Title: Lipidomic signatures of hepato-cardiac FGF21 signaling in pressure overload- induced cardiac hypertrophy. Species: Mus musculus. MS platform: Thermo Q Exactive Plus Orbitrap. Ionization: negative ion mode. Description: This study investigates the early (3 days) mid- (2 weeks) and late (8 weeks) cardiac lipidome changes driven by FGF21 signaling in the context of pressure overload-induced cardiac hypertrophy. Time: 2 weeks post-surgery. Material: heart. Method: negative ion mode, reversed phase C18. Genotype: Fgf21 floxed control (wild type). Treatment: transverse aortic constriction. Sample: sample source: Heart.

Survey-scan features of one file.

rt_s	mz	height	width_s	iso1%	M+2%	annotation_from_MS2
379	874.4340	4.5e5	5	-	-
379	923.4379	4.4e5	6	66	-
379	847.5348	3.8e5	7	51	-	PI 35:2, C44H81O13P [M-H]-
380	804.5191	7.3e6	6	42	11
380	788.5246	6.5e6	6	45	-	PE 40:7, C45H76NO8P [M-H]-
380	774.5086	4.4e6	6	48	12	PE 39:7, C44H74NO8P [M-H]-
380	485.2730	2.9e6	5	22	-
380	514.2756	2.7e6	6	36	-
380	745.5027	1.7e6	5	33	-
380	744.4979	1.5e6	6	-	-
380	733.5033	1.1e6	6	38	15	PG 33:1, C39H75O10P [M-H]-
380	786.5088	1.1e6	6	59	-	PE 40:8, C45H74NO8P [M-H]-
380	802.5395	6.6e5	5	39	-
380	787.5394	4.1e5	6	-	-
381	694.4819	5.3e5	5	39	-	C39H70NO7P [M-H]-
381	964.5374	4.9e5	7	-	-
381	180.9723	4.7e5	6	-	-
381	206.9718	3.5e5	7	-	-
382	747.5665	1.3e7	9	41	10
386	850.5609	2.7e8	10	52	15	PC 38:6, C46H80NO8P [M+HCOO]-
386	790.5398	1.9e6	9	53	-	C45H77NO8P-
386	791.5218	3.5e5	11	-	-
387	738.5086	6.3e6	7	44	10	PE 36:4, C41H74NO8P [M-H]-
388	909.5504	5.8e6	7	54	19	PI 40:6, C49H83O13P [M-H]-
388	840.5335	5.8e5	9	-	-
389	770.5136	3.3e7	8	49	13
392	870.4396	3.9e5	6	62	-
393	919.4426	5.8e5	8	-	-
393	999.4908	4.1e5	19	-	-
393	830.5353	8.0e5	10	52	19
394	750.5295	1.7e6	10	51	-	PC 30:0, C38H76NO8P [M+HCOO]-
396	814.5611	4.2e5	16	46	-
399	876.5767	2.8e7	11	53	16	PC 40:7, C48H82NO8P [M+HCOO]-
401	159.9743	4.9e5	29	-	-
402	773.5821	2.1e6	9	45	12	SM 36:2;O2, C41H81N2O6P [M+HCOO]-
407	834.5303	3.4e7	11	53	14	PS 40:6, C46H78NO10P [M-H]-
407	934.4555	1.1e6	6	57	32
407	937.4539	5.2e5	8	58	19
407	759.5189	3.8e5	12	44	16	PG 35:2, C41H77O10P [M-H]-
409	892.5352	1.1e6	15	59	-
409	776.5452	2.6e6	10	45	11
409	732.4983	7.5e5	10	53	14
409	200.8579	4.8e5	11	-	-
409	186.1025	4.8e5	24	-	-
412	911.4377	4.4e5	16	57	-
415	902.5915	5.7e5	9	56	-	PC 42:8, C50H84NO8P [M+HCOO]-
417	885.5502	1.1e8	8	52	16	PI 38:4, C47H83O13P [M-H]-
417	826.5611	6.2e7	10	52	14
417	766.5392	4.1e5	11	52	-
418	985.4754	6.1e5	10	58	-
419	821.5347	1.8e6	8	56	14	PG 40:6, C46H79O10P [M-H]-
419	848.5455	3.7e5	7	58	-
420	762.5086	1.9e8	11	48	12	PE 38:6, C43H74NO8P [M-H]-
421	862.4335	5.7e6	14	58	18
421	860.4396	3.6e5	7	41	-
422	911.5662	2.5e6	7	51	16	PI 40:5, C49H85O13P [M-H]-
424	746.5140	1.2e6	7	-	-
424	720.4978	1.2e6	8	-	-
425	721.5021	9.7e5	9	36	6
426	852.5764	2.1e7	11	50	14	PC 38:5, C46H82NO8P [M+HCOO]-
426	758.5137	5.2e5	10	-	-
427	855.5859	6.2e5	14	-	-
428	864.5769	9.4e5	9	-	-
428	937.4536	4.3e5	10	46	-
429	749.5817	1.4e6	7	41	10	SM 34:0;O2, C39H81N2O6P [M+HCOO]-
430	888.4495	5.7e6	10	64	18
430	772.5294	4.7e5	8	-	-	C45H76NO7P [M-H]-
430	865.5799	4.6e5	9	38	-
430	788.5246	1.6e8	9	50	13	PE 40:7, C45H76NO8P [M-H]-
430	848.4467	1.2e6	7	-	-
432	861.5502	1.4e7	7	45	13
432	847.4438	2.2e6	8	-	-
434	849.4493	3.5e5	8	-	-
434	747.5193	6.1e7	9	41	10
434	834.5662	3.0e7	10	49	14
436	802.5614	8.0e7	10	49	12
436	879.5957	5.5e5	9	35	-
437	742.5408	6.7e5	9	41	13
438	810.5295	2.5e6	12	46	16
438	878.5926	1.0e6	12	-	-	PC 40:6, C48H84NO8P [M+HCOO]-
438	752.5499	6.9e5	9	43	-
444	159.9743	4.6e5	7	-	-
445	836.5449	8.4e5	15	46	16
446	761.5822	1.2e6	9	45	-
446	722.5140	1.0e6	8	46	-
448	864.5768	9.3e6	10	51	16
448	860.5820	4.6e6	11	53	15
448	814.5405	2.2e6	8	54	-	PE 42:8, C47H78NO8P [M-H]-
448	798.5385	3.3e5	9	-	-
449	828.5774	3.0e7	12	49	14
449	848.5454	4.2e6	12	48	-
450	838.4336	6.0e5	7	50	19
451	738.5093	1.8e7	8	42	11
451	797.5347	5.9e5	10	-	-	PG 38:4, C44H79O10P [M-H]-
451	887.4376	3.7e5	9	-	-
454	159.9744	4.6e5	20	-	-
455	764.5443	1.3e6	8	45	11
455	890.5927	3.6e5	12	-	-
456	786.5300	9.4e5	20	47	-	PS 36:2, C42H78NO10P [M-H]-
457	850.5615	6.6e5	23	-	-
459	836.5819	1.5e7	11	54	15
462	913.4539	7.2e5	10	50	17
462	776.5244	1.4e6	11	50	13
464	764.5250	2.6e7	11	48	12	PE 38:5, C43H76NO8P [M-H]-
464	865.4527	5.7e5	11	-	-
466	864.4499	1.0e6	10	-	-
466	878.5929	9.8e5	12	57	18	PC 40:6, C48H84NO8P [M+HCOO]-
468	862.5975	2.3e6	10	56	16
469	852.5768	5.9e6	11	47	-	PC 38:5, C46H82NO8P [M+HCOO]-
470	887.5665	3.9e6	10	52	16	PI 38:3, C47H85O13P [M-H]-
471	814.4339	7.9e5	9	57	16
471	159.9743	5.1e5	16	-	-
472	714.5089	9.9e6	11	42	10
472	790.5401	2.2e6	10	49	-
472	810.5662	3.8e6	12	58	16	C44H80NO7P [M+HCOO]-
472	1462.0281	5.6e5	8	98	45
472	791.5647	4.0e5	15	-	-
474	847.4416	9.5e6	12	30	7
474	790.5612	6.8e5	22	-	-
476	746.5144	2.0e8	10	48	12
476	896.4451	3.7e5	17	35	-
477	1494.0329	3.7e6	9	81	36
478	846.4389	1.6e7	12	-	-
478	844.4443	8.7e5	12	42	-
478	894.4449	3.3e5	14	-	-
480	895.4429	7.3e5	15	-	-
481	900.5697	3.4e5	11	-	-
483	876.4496	1.3e6	9	55	16
483	824.5457	7.4e5	14	45	-
483	899.5668	6.1e5	10	-	-	PI 39:4, C48H85O13P [M-H]-
483	258.9008	3.5e5	14	-	-
484	776.5243	1.9e7	9	47	12
485	840.4497	7.4e5	10	-	-
486	740.5250	9.7e6	10	46	-	PE 36:3, C41H76NO8P [M-H]-
486	840.5767	2.2e6	11	52	-
487	841.4525	4.2e5	10	32	-
488	742.5314	1.1e6	10	-	-
489	870.4607	5.0e5	9	52	-
490	772.5300	9.5e7	11	51	14	C45H76NO7P [M-H]-
490	872.4549	1.1e7	9	60	17
492	802.5404	1.0e6	13	55	16	PE 41:7, C46H78NO8P [M-H]-
492	159.9744	5.4e5	10	-	-
493	921.4592	9.9e5	14	-	-
493	258.9009	4.3e5	15	-	-
495	200.8580	1.3e6	27	-	-
495	812.5463	7.7e5	19	-	-
495	836.5465	6.1e5	18	51	-
495	922.4614	5.2e5	14	31	-
495	866.5928	4.3e5	12	59	18	PC 39:5, C47H84NO8P [M+HCOO]-
497	159.9744	5.1e5	17	-	-
497	813.5497	4.0e5	18	-	-
500	748.5302	5.1e6	9	45	11
500	786.5667	2.5e6	12	43	12	C43H81NO9P-
500	812.5826	1.4e6	14	50	15
501	762.5383	4.6e5	14	25	-
501	766.5309	4.0e5	20	-	-
503	761.5351	9.8e5	14	-	-	PG 35:1, C41H79O10P [M-H]-
504	186.1027	5.1e5	33	-	-
505	764.5249	5.0e6	18	45	-	PE 38:5, C43H76NO8P [M-H]-
506	816.5775	3.5e6	9	47	12	PC 35:2, C43H82NO8P [M+HCOO]-
506	838.5980	2.8e6	9	52	14
506	848.5823	9.8e5	9	52	12
510	1027.5231	3.6e5	21	55	-
511	854.5930	1.4e6	9	51	16
513	774.5461	1.8e6	12	45	11
513	798.5452	8.1e5	10	75	17	C47H78NO7P [M-H]-
513	832.5516	6.8e5	12	51	-
516	878.5926	2.1e8	12	54	16
516	776.6009	2.4e6	12	29	5
517	818.5715	1.5e6	11	55	20	C47H82NO8P [M-H]-
518	775.5976	5.1e6	12	-	-	SM 36:1;O2, C41H83N2O6P [M+HCOO]-
518	882.6042	1.3e6	10	15	-
518	788.5814	5.4e5	13	45	-
519	722.5139	3.7e7	8	43	10	C41H74NO7P [M-H]-
519	822.4395	4.0e5	8	65	-
519	871.4464	3.6e5	7	-	-
520	868.5648	3.5e5	13	42	29
523	904.6084	1.0e6	13	-	-
523	790.5398	6.4e6	10	47	12	PE 40:6, C45H78NO8P [M-H]-
523	752.5240	2.5e6	9	41	12	C42H76NO8P [M-H]-
525	905.6115	5.7e5	11	-	-
525	848.4547	5.2e5	9	46	-
526	748.5296	2.2e7	11	46	12	C43H76NO7P [M-H]-
527	778.5616	3.8e7	12	46	-
527	766.5401	8.7e5	9	52	-
527	781.5700	8.4e5	13	16	-
529	780.5674	4.5e6	12	-	-
529	760.5294	1.8e6	13	54	-	C44H76NO7P [M-H]-
529	897.4586	3.7e5	12	55	-
530	814.5980	3.4e5	13	-	-
534	186.1026	4.3e5	37	-	-
539	159.9743	4.4e5	24	-	-
540	774.5456	3.6e6	11	51	13	C45H78NO7P [M-H]-
542	801.6144	4.4e6	12	51	13	SM 38:2;O2, C43H85N2O6P [M+HCOO]-
543	698.5140	6.0e6	10	44	9
545	804.5775	7.1e7	17	48	13
545	953.5066	4.0e5	18	61	21
545	838.5611	3.7e5	27	48	25
546	159.9744	4.5e5	12	-	-
546	807.5857	1.7e6	17	-	-
546	818.5713	5.3e5	10	43	-	C47H82NO8P [M-H]-
547	744.5565	4.9e5	15	49	15
549	728.5246	7.1e5	11	43	13
549	582.5109	3.1e6	9	40	8
549	750.5455	1.0e6	11	46	13
552	760.5297	6.7e6	12	49	12	C44H76NO7P [M-H]-
558	724.5295	1.6e6	19	-	-	C41H76NO7P [M-H]-
560	854.5923	5.3e7	12	51	14	PC 38:4, C46H84NO8P [M+HCOO]-
560	794.5707	3.9e5	12	55	-
560	725.5324	7.3e5	17	-	-
570	790.5404	3.9e8	13	50	14	PE 40:6, C45H78NO8P [M-H]-
570	888.4720	4.4e5	20	-	-
570	893.4710	4.0e5	20	-	-
572	890.4652	9.3e6	19	56	22
572	788.5462	2.2e6	7	49	-
572	882.6141	1.2e6	13	25	-
574	880.6083	7.0e6	14	50	-
574	816.5555	6.8e6	6	48	14
575	776.5538	1.1e6	12	-	-
575	200.8579	4.2e5	11	-	-
576	608.5266	1.5e6	7	38	8
576	690.5088	7.8e5	7	37	-	PE 32:0, C37H74NO8P [M-H]-
576	774.5454	4.1e5	9	-	-
577	775.5506	2.3e6	12	-	-	PG 36:1, C42H81O10P [M-H]-
579	939.4703	6.7e5	13	55	23
579	892.6084	3.9e5	11	55	-	PC 41:6, C49H86NO8P [M+HCOO]-
580	748.5297	2.6e6	12	50	13	C43H76NO7P [M-H]-
585	864.6041	4.5e5	11	-	-
586	862.5978	2.7e6	11	52	-
586	724.5299	6.4e5	11	43	-
588	830.5935	4.8e7	13	49	14	PC 36:2, C44H84NO8P [M+HCOO]-
590	979.5229	3.6e5	18	62	-
590	778.5406	3.4e5	10	51	17
591	857.6122	6.7e5	15	28	-
592	716.5249	4.2e6	15	42	9	PE 34:1, C39H76NO8P [M-H]-
593	856.6089	1.3e6	15	-	-	PC 38:3, C46H86NO8P [M+HCOO]-
600	736.5301	8.7e5	9	43	14
601	915.4698	8.8e5	22	56	19
603	892.6087	2.7e6	14	56	18	PC 41:6, C49H86NO8P [M+HCOO]-
603	790.6168	5.7e5	15	31	-
606	789.6135	1.3e6	15	-	-	SM 37:1;O2, C42H85N2O6P [M+HCOO]-
608	766.5406	1.2e8	10	48	13
608	866.4655	7.6e6	10	59	18
608	864.4708	3.8e5	10	53	-
609	762.5461	3.7e5	10	58	17
611	159.9743	4.0e5	3	-	-
611	762.5672	4.0e5	20	-	-
614	892.4819	5.1e5	8	69	20
616	792.5566	1.1e7	10	51	13	PE 40:5, C45H80NO8P [M-H]-
617	941.4855	3.6e5	9	61	17
620	792.5760	6.8e5	10	39	9
621	804.5566	1.2e6	13	47	14	PE 41:6, C46H80NO8P [M-H]-
621	200.8580	1.1e6	25	-	-
622	864.6141	1.2e6	12	55	18	C49H87NO9P-
622	186.1027	5.3e5	66	-	-
623	258.9009	3.6e5	23	-	-
625	342.8559	3.8e5	10	-	-
626	818.5931	1.7e6	18	48	13
626	788.5827	1.7e6	10	52	12
626	906.6250	9.4e5	10	51	19	PC 42:6, C50H88NO8P [M+HCOO]-
630	891.4696	5.6e5	9	50	14
631	815.6298	8.6e5	13	53	14	SM 39:2;O2, C44H87N2O6P [M+HCOO]-
632	880.6087	5.8e6	14	53	15
632	159.9744	4.5e5	22	-	-
634	764.5827	6.7e5	19	-	-
635	742.5409	2.5e7	12	46	11
635	842.4654	2.0e6	9	53	16
636	856.6084	3.0e6	16	50	15	PC 38:3, C46H86NO8P [M+HCOO]-
637	745.5494	5.2e5	11	19	-
637	838.5972	3.8e5	14	42	-
637	765.5863	3.5e5	19	25	-
638	750.5451	2.6e6	11	49	-
638	875.4734	6.9e6	11	-	-
638	768.5574	8.2e5	13	51	16	PE 38:3, C43H80NO8P [M-H]-
638	778.5573	4.8e5	12	-	-
639	774.5457	1.2e8	11	51	14
639	596.5267	1.7e6	10	44	9
641	777.5539	2.7e6	11	-	-
642	710.5043	3.4e5	9	49	-
642	874.4706	1.1e7	12	-	-
642	876.4761	2.1e6	12	25	-
642	872.4767	6.2e5	11	42	-
643	159.9744	5.2e5	12	-	-
644	581.5271	3.6e5	64	43	13
645	780.5549	5.4e5	12	52	15
646	800.5610	3.3e6	9	52	15	C47H80NO7P [M-H]-
646	923.4749	9.1e5	22	54	16
646	904.4817	3.5e5	8	53	24
651	804.5566	7.6e6	11	52	14	PE 41:6, C46H80NO8P [M-H]-
656	868.6092	9.6e5	14	52	13	PC 39:4, C47H86NO8P [M+HCOO]-
657	790.5984	1.2e6	23	48	-
660	215.8454	3.9e5	28	-	-
665	674.5143	5.2e5	11	36	-
667	199.8503	3.6e5	26	-	-
668	200.8581	3.7e6	38	-	-
668	752.5619	4.3e5	11	-	-
668	258.9011	1.3e6	17	-	-
669	780.5564	3.8e5	15	54	-
671	776.5618	4.1e6	12	52	13
671	198.8637	4.2e5	37	-	-
673	201.8582	8.7e5	38	-	-
679	792.5568	2.0e7	13	50	13	PE 40:5, C45H80NO8P [M-H]-
680	941.4854	8.0e5	12	50	-
681	700.5300	3.1e6	15	41	10	C39H76NO7P [M-H]-
681	892.4818	4.5e5	11	55	-
683	768.5564	3.7e6	12	46	12	PE 38:3, C43H80NO8P [M-H]-
683	844.6086	6.4e5	17	58	19	C45H86NO8P [M+HCOO]-
686	818.5721	3.3e5	11	51	-
693	750.5458	1.8e7	12	47	12	C43H78NO7P [M-H]-
693	882.6244	1.7e6	13	59	15
693	899.4747	8.2e5	12	51	15
695	850.4708	8.9e5	11	54	18
697	906.6246	1.2e6	16	57	17	PC 42:6, C50H88NO8P [M+HCOO]-
697	829.6453	5.6e5	14	-	-	SM 40:2;O2, C45H89N2O6P [M+HCOO]-
699	803.6302	1.9e7	14	50	12	SM 38:1;O2, C43H87N2O6P [M+HCOO]-
699	159.9744	5.9e5	149	-	-
699	876.4867	4.3e5	10	58	24
700	776.5615	7.4e6	13	49	12	C45H80NO7P [M-H]-
700	780.5561	1.8e6	12	47	12
700	925.4906	4.8e5	11	52	18
709	808.5994	1.1e6	15	-	-
711	806.5935	9.1e6	13	48	-
712	200.8581	9.5e5	15	-	-
715	342.8558	4.7e5	24	-	-
725	726.5456	6.0e6	13	46	10	C41H78NO7P [M-H]-
725	855.6606	3.3e6	13	53	14	SM 42:3;O2, C47H91N2O6P [M+HCOO]-
725	875.4740	3.3e5	14	63	-
730	752.5607	8.2e5	13	45	11
730	832.6089	2.2e7	24	51	14
730	829.6457	5.6e6	15	48	14	SM 40:2;O2, C45H89N2O6P [M+HCOO]-
730	756.5558	3.4e5	12	-	-
736	778.5769	7.0e5	14	42	-	C45H82NO7P [M-H]-
736	981.5382	3.4e5	30	-	-
738	788.5612	1.0e6	13	54	16	C46H80NO7P [M-H]-
741	610.5422	2.8e6	11	39	8	C37H72NO5-
741	627.5324	3.5e5	10	41	-
742	724.5201	1.1e6	10	47	13
743	794.5719	3.3e6	13	51	13	PE 40:4, C45H82NO8P [M-H]-
748	818.5722	2.4e6	12	47	12	PE 42:6, C47H82NO8P [M-H]-
755	212.9102	3.3e5	45	-	-
761	719.5439	7.1e5	14	25	-
762	728.5615	5.1e5	14	-	-
763	718.5406	1.7e6	13	-	-	PE 34:0, C39H78NO8P [M-H]-
763	858.6244	2.3e6	22	52	14	PC 38:2, C46H88NO8P [M+HCOO]-
764	215.8453	4.6e5	32	-	-
765	258.9010	1.0e6	21	-	-
769	776.5613	1.2e6	16	52	-	C45H80NO7P [M-H]-
771	258.9010	1.2e6	12	-	-
771	201.8582	8.0e5	33	7	-
771	198.8636	3.7e5	33	-	-
772	199.8503	4.8e5	30	-	-
773	200.8581	3.4e6	34	-	-
776	186.1027	5.6e5	160	-	-
777	636.5584	3.9e6	9	42	10
777	750.5353	1.1e6	10	57	14
778	653.5483	3.6e5	9	48	-
780	752.5607	6.7e5	14	42	11
780	806.5720	5.4e5	7	57	15	PE 41:5, C46H82NO8P [M-H]-
780	805.6455	3.9e5	12	45	-	SM 38:0;O2, C43H89N2O6P [M+HCOO]-
781	893.4854	5.5e5	7	55	19
782	744.5566	2.2e7	7	46	12
782	844.4812	4.6e5	5	55	22
783	884.6402	3.7e5	14	53	19	C49H91NO10P-
785	764.5609	7.5e5	6	52	12
786	843.6605	2.7e6	6	55	15	SM 41:2;O2, C46H91N2O6P [M+HCOO]-
787	794.5718	3.7e6	5	51	12	PE 40:4, C45H82NO8P [M-H]-
787	636.5580	1.8e6	4	40	8
787	820.5872	9.3e5	5	48	15	PE 42:5, C47H84NO8P [M-H]-
787	750.5343	5.0e5	4	49	-
788	817.6456	2.3e7	6	50	13
788	875.6870	1.3e6	5	51	17
788	688.5892	6.3e5	3	46	-
788	857.6767	4.2e5	5	56	-	SM 42:2;O2, C47H93N2O6P [M+HCOO]-
788	931.6229	3.4e5	6	57	-
788	966.5748	3.3e5	6	66	20
789	770.5716	5.9e6	5	47	11
790	723.5358	6.6e5	15	48	15
790	849.6711	4.6e5	5	52	17
791	1185.7364	1.3e6	8	70	27
791	820.6084	6.7e5	6	54	13
791	878.5930	3.3e5	26	56	23
792	825.6051	9.1e5	4	62	22
792	918.6609	4.9e5	5	63	18
792	790.5405	3.6e5	31	-	-
793	846.6234	2.7e6	7	49	14	PC 37:1, C45H88NO8P [M+HCOO]-
793	892.6450	5.2e5	6	60	21
793	796.5884	4.9e5	6	52	13
793	740.5609	3.7e5	4	58	-
794	609.5579	2.8e6	12	40	9
795	802.5767	9.1e7	4	53	14
795	778.5765	8.3e6	5	48	13
795	828.5921	7.3e6	4	54	15
795	902.5017	4.2e6	4	61	19
796	843.6602	1.1e7	5	51	15
796	951.5060	8.8e5	6	58	20
796	950.5070	4.1e5	5	-	-
796	581.5268	9.4e5	7	34	-
797	624.5578	5.8e6	3	39	8	C38H74NO5-
797	738.5357	1.1e6	4	46	12
797	792.6136	9.8e5	8	45	15
